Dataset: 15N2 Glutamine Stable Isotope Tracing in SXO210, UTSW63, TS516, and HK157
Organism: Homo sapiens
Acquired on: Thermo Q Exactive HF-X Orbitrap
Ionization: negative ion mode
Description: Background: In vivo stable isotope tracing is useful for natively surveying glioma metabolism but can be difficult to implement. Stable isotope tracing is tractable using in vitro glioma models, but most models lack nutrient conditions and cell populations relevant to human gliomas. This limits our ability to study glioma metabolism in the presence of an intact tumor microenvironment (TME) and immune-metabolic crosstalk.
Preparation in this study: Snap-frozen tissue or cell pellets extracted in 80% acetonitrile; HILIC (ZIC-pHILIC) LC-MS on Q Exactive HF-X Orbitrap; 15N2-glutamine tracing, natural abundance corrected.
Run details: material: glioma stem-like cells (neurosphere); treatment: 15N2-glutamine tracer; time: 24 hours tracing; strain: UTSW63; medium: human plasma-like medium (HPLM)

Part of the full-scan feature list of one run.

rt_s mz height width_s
95 72.993 6.6e5 40
96 76.970 1.7e6 16
98 124.999 1.6e7 9
100 208.000 1.3e6 166
101 124.999 1.5e7 6
102 73.029 2.9e6 14
102 172.958 1.7e6 10
103 98.949 5.5e7 3
103 168.989 6.7e6 6
103 192.049 1.8e6 13
103 333.091 7.5e5 13
104 223.037 4.1e6 8
106 129.092 1.1e6 9
106 100.965 1.0e6 6
107 98.949 1.8e8 6
107 220.887 7.9e5 6
107 165.979 7.2e5 8
108 100.927 1.1e6 5
108 100.964 6.7e5 6
109 98.949 1.3e8 3
110 223.037 4.0e6 7
110 73.029 2.9e6 6
111 94.980 1.1e7 23
113 124.999 1.5e7 8
113 185.027 5.0e6 8
113 208.026 1.6e6 37
114 242.176 3.3e6 6
114 207.012 2.1e6 7
116 124.999 3.0e7 6
116 72.993 6.4e5 9
117 223.037 4.2e6 8
117 129.055 2.4e6 9
117 172.958 2.1e6 10
118 124.999 4.0e7 3
118 168.989 6.7e6 17
118 185.010 4.4e6 15
118 115.076 4.0e6 3
118 126.002 1.4e6 7
118 248.080 1.2e6 18
119 135.945 3.7e6 21
119 155.001 3.5e6 12
119 73.029 2.8e6 7
121 115.076 1.5e7 5
121 94.980 1.2e7 6
122 136.015 4.7e6 25
122 164.010 3.9e6 8
122 185.994 2.3e6 14
122 172.958 2.1e6 8
122 76.970 1.7e6 47
123 94.981 1.1e7 5
126 73.029 3.0e6 5
126 141.017 2.0e6 7
128 168.989 7.1e6 6
129 73.029 3.1e6 19
129 87.045 1.1e6 13
131 124.999 6.2e6 5
131 94.980 6.2e6 7
137 94.980 6.9e6 6
138 124.999 1.0e7 6
139 181.015 8.7e5 95
142 94.980 8.2e6 11
142 164.010 3.2e6 29
142 73.029 3.2e6 6
142 208.026 1.4e6 8
142 179.021 7.0e5 6
145 124.999 1.3e7 8
146 94.980 8.9e6 7
146 223.037 3.6e6 19
146 109.004 3.4e6 23
146 87.045 1.1e6 12
147 156.990 8.6e5 80
150 101.061 2.9e6 24
151 94.980 8.5e6 9
151 87.045 1.0e6 5
152 168.989 7.1e6 11
154 223.037 3.7e6 11
154 101.061 3.0e6 9
156 73.029 3.0e6 16
157 87.045 1.1e6 8
158 212.021 1.2e7 8
158 208.026 1.5e6 18
160 87.045 1.1e6 15
161 109.004 3.5e6 27
161 73.029 3.0e6 5
164 73.029 2.6e6 6
166 124.999 1.2e7 5
166 94.980 8.7e6 14
166 168.989 6.9e6 8
166 223.037 3.8e6 8
167 172.958 1.9e6 6
170 164.010 3.2e6 16
170 119.035 1.2e6 125
171 94.980 9.5e6 7
171 168.989 6.1e6 5
171 223.037 3.8e6 5
171 101.061 3.3e6 13
171 155.002 2.7e6 9
171 185.994 1.9e6 44
172 124.999 1.2e7 7
172 135.945 2.4e6 46
175 212.021 1.2e7 20
175 168.989 6.8e6 11
175 223.037 4.0e6 8
175 101.061 3.7e6 8
175 172.958 2.0e6 8
177 73.029 3.0e6 8
177 208.026 1.5e6 16
177 76.970 1.3e6 7
180 124.999 1.4e7 11
180 109.004 3.6e6 8
180 185.994 2.0e6 29
180 166.054 9.3e5 95
181 94.980 1.0e7 6
181 185.010 4.3e6 16
181 164.010 3.4e6 16
181 366.049 9.7e5 189
185 168.989 6.6e6 7
185 73.029 2.8e6 6
186 135.945 2.7e6 30
187 124.999 1.3e7 8
187 212.021 1.3e7 30
187 172.958 2.3e6 13
187 229.048 1.5e6 92
188 94.980 9.8e6 11
188 109.004 3.6e6 32
189 176.983 6.0e5 87
191 166.054 9.3e5 33
192 155.001 3.2e6 44
192 136.999 2.5e6 125
192 172.958 2.2e6 7
193 168.989 7.1e6 7
193 208.026 1.5e6 14
195 164.010 3.4e6 5
198 101.061 2.6e6 5
198 156.991 9.9e5 66
199 73.029 2.8e6 21
199 126.002 6.0e5 115
204 124.999 1.4e7 25
204 94.980 9.9e6 18
204 168.989 6.4e6 5
204 136.015 4.5e6 11
204 164.010 3.4e6 20
207 172.958 2.3e6 19
207 208.026 1.4e6 11
208 168.989 6.4e6 11
211 73.029 2.9e6 14
211 185.994 2.0e6 11
213 94.980 8.9e6 12
214 124.999 1.1e7 15
215 138.940 7.8e5 5
216 136.015 3.8e6 22
219 223.037 3.8e6 31
219 164.010 2.8e6 6
219 146.966 1.1e6 78
220 185.994 1.7e6 31
220 138.940 1.3e6 7
221 73.029 2.2e6 6
222 109.004 3.1e6 21
225 168.989 7.1e6 9
225 164.010 2.8e6 39
227 155.001 2.0e6 28
228 124.999 1.1e7 11
228 73.029 2.8e6 5
228 76.970 8.5e5 18
229 185.010 3.0e6 6
233 94.981 5.4e6 12
233 73.029 3.1e6 20
233 101.061 2.8e6 11
233 172.958 1.2e6 14
234 121.029 2.8e6 5
235 73.029 2.7e6 5
236 168.989 8.2e6 13
236 87.045 1.3e6 16
239 94.980 5.3e6 6
239 135.945 7.6e5 16
240 124.999 1.0e7 26
240 121.029 8.2e6 6
240 136.015 3.4e6 18
240 109.004 2.4e6 54
241 121.029 8.7e6 13
242 73.029 3.0e6 22
245 94.980 5.0e6 20
245 101.061 2.7e6 9
248 87.045 1.4e6 9
248 172.958 1.1e6 5
250 156.991 1.1e6 25
252 168.989 9.0e6 41
253 87.045 1.4e6 11
255 146.966 9.3e5 12
256 172.958 1.0e6 18
258 101.061 2.8e6 13
260 229.048 2.3e6 46
261 94.981 3.9e6 8
262 124.999 6.2e6 9
263 73.029 2.8e6 9
265 94.980 4.1e6 19
267 185.010 1.9e6 53
267 164.010 1.6e6 22
269 126.017 6.7e5 272
270 141.017 3.9e6 51
272 186.113 6.7e5 5
274 186.113 9.6e5 6
275 124.999 5.5e6 18
275 73.029 2.7e6 13
277 172.958 1.1e6 12
277 112.051 9.4e5 8
279 141.017 4.5e6 8
280 73.029 2.8e6 13
280 220.101 1.4e6 4
282 155.002 2.0e6 21
285 220.101 4.1e6 8
286 229.048 3.1e6 25
287 101.061 2.7e6 46
287 136.999 7.3e5 5
289 141.017 4.7e6 12
290 124.999 4.5e6 4
292 94.980 2.9e6 16
293 212.021 5.0e6 20
293 223.037 1.8e6 49
293 172.958 9.7e5 16
296 229.048 3.4e6 9
296 166.054 9.4e5 110
297 141.017 5.4e6 8
300 124.999 4.3e6 13
303 168.989 7.6e6 20
304 124.999 3.8e6 5
306 229.048 3.6e6 11
307 141.017 6.8e6 14
310 73.029 2.1e6 7
311 124.999 3.9e6 6
311 146.966 8.6e5 32
313 87.045 9.1e5 7
313 87.009 8.0e5 5
315 124.999 3.8e6 5
316 87.009 1.5e6 5
317 73.029 1.8e6 12
319 119.035 2.4e6 6
319 155.002 1.6e6 16
321 185.010 1.3e6 7
322 229.048 3.5e6 11
322 109.004 1.0e6 13
323 168.989 5.3e6 7
323 124.999 3.6e6 5
324 73.029 1.5e6 5
326 141.017 8.9e6 16
326 172.958 8.7e5 11
327 229.048 3.5e6 18
329 94.980 9.1e5 12
331 124.999 3.6e6 19
331 164.071 2.2e6 8
333 119.035 3.1e6 15
333 101.061 2.3e6 12
334 73.029 1.6e6 12
336 212.021 3.8e6 10
337 130.087 3.0e6 7
337 172.958 8.0e5 10
340 141.017 1.1e7 18
340 146.966 1.2e6 10
340 136.999 6.0e5 25
341 72.993 7.4e5 133
342 130.087 3.1e6 7
343 218.103 2.1e6 6
345 172.958 7.8e5 18
347 201.025 7.2e5 20
348 124.999 3.3e6 13
348 185.010 1.2e6 8
349 141.017 1.1e7 13
349 212.021 3.8e6 25
349 223.037 1.2e6 66
349 166.018 8.8e5 6
350 73.029 1.3e6 12
352 119.035 3.3e6 29
354 146.966 9.8e6 8
354 130.087 9.1e5 7
355 162.940 9.4e5 11
355 164.010 8.6e5 39
357 143.991 6.4e5 5
359 146.966 1.0e7 9
359 73.029 1.2e6 16
363 124.999 3.0e6 21
364 89.024 1.5e6 4
367 203.082 7.7e5 11
370 89.024 1.9e7 6
374 201.025 1.0e6 27
376 156.991 3.3e6 23
377 124.999 2.7e6 6
377 146.966 1.1e6 12
378 168.989 3.2e6 12
378 185.010 1.0e6 199
379 212.021 3.3e6 26
379 155.001 1.3e6 38
382 172.958 8.0e5 27
383 141.017 1.2e7 22
383 119.035 3.3e6 14
384 201.025 1.2e6 15
386 141.017 1.2e7 7
386 116.035 6.3e5 8
389 114.056 4.0e6 8
389 119.035 3.4e6 9
390 124.999 2.9e6 13
391 101.061 1.6e6 14
391 116.071 1.6e6 7
391 196.059 7.4e5 8
393 151.061 7.5e5 9
396 128.035 1.7e6 8
397 127.001 2.0e6 6
399 237.091 7.0e6 6
400 89.024 7.9e5 55
400 319.094 6.5e5 9
400 259.073 6.3e5 9
403 237.091 6.8e6 6
403 212.021 3.1e6 6
403 127.001 1.5e6 12
403 136.015 1.3e6 88
403 73.029 8.5e5 16
404 119.035 3.3e6 18
404 124.999 2.8e6 9
404 172.958 9.9e5 8
405 141.017 1.3e7 30
406 212.021 3.0e6 5
406 201.025 1.4e6 11
406 217.003 1.2e6 22
407 164.010 8.2e5 18
409 119.035 3.5e6 7
410 124.999 2.6e6 15
413 72.993 6.1e5 49
415 180.066 9.8e5 9
416 155.002 2.0e6 8
416 215.033 1.1e6 11
416 172.958 1.1e6 11
418 155.002 2.2e6 9
420 141.017 9.4e6 14
422 215.033 1.5e6 6
422 146.966 1.3e6 20
424 119.035 2.8e6 6
425 223.037 9.3e5 247
425 109.004 7.7e5 14
426 124.999 2.0e6 12
426 73.029 1.1e6 12
429 155.002 2.6e6 8
431 196.074 4.9e6 8
431 215.033 4.4e6 9
433 196.074 4.3e6 5
434 124.999 2.0e6 16
436 101.061 2.1e6 20
436 164.010 8.0e5 11
437 141.017 6.8e6 31
437 72.993 6.2e5 18
438 101.061 2.0e6 5
438 73.029 1.3e6 11
440 212.021 2.9e6 13
441 116.972 6.3e5 14
443 200.023 6.4e5 8
444 73.029 1.4e6 8
444 94.980 1.2e6 12
444 165.019 9.1e5 13
445 88.040 1.2e6 3
445 169.015 1.1e6 13
446 135.030 3.0e6 8
446 101.061 2.1e6 16
446 172.958 1.1e6 28
446 130.062 1.1e6 3
446 88.004 7.1e5 23
447 88.040 4.1e6 3
448 119.035 3.6e6 93
448 242.080 2.6e6 8
448 170.997 2.5e6 7
448 316.116 1.6e6 8
450 168.989 4.0e6 44
450 212.021 3.0e6 13
450 130.062 3.0e6 8
450 188.020 1.8e6 9
450 283.113 1.8e6 6
450 73.029 1.3e6 9
450 245.043 6.8e5 6
451 88.040 6.9e6 8
451 118.051 6.8e5 3
452 167.021 1.3e7 7
454 136.015 1.1e6 8
454 94.925 8.4e5 22
455 118.051 2.3e6 7
455 94.980 1.6e6 15
455 73.029 1.3e6 17
456 154.062 2.9e6 16
459 165.019 2.4e6 15
460 92.928 3.1e6 6
460 258.921 6.7e5 3
461 124.007 8.2e6 3
462 215.033 2.1e7 13
462 225.019 7.1e6 5
462 94.925 5.6e6 6
462 96.970 3.6e6 7
462 330.919 3.5e6 9
462 229.013 2.2e6 10
462 319.006 1.1e6 9
462 329.922 8.6e5 9
462 283.029 7.4e5 9
462 130.957 6.1e5 8
463 92.928 9.2e6 10
463 208.934 4.5e6 5
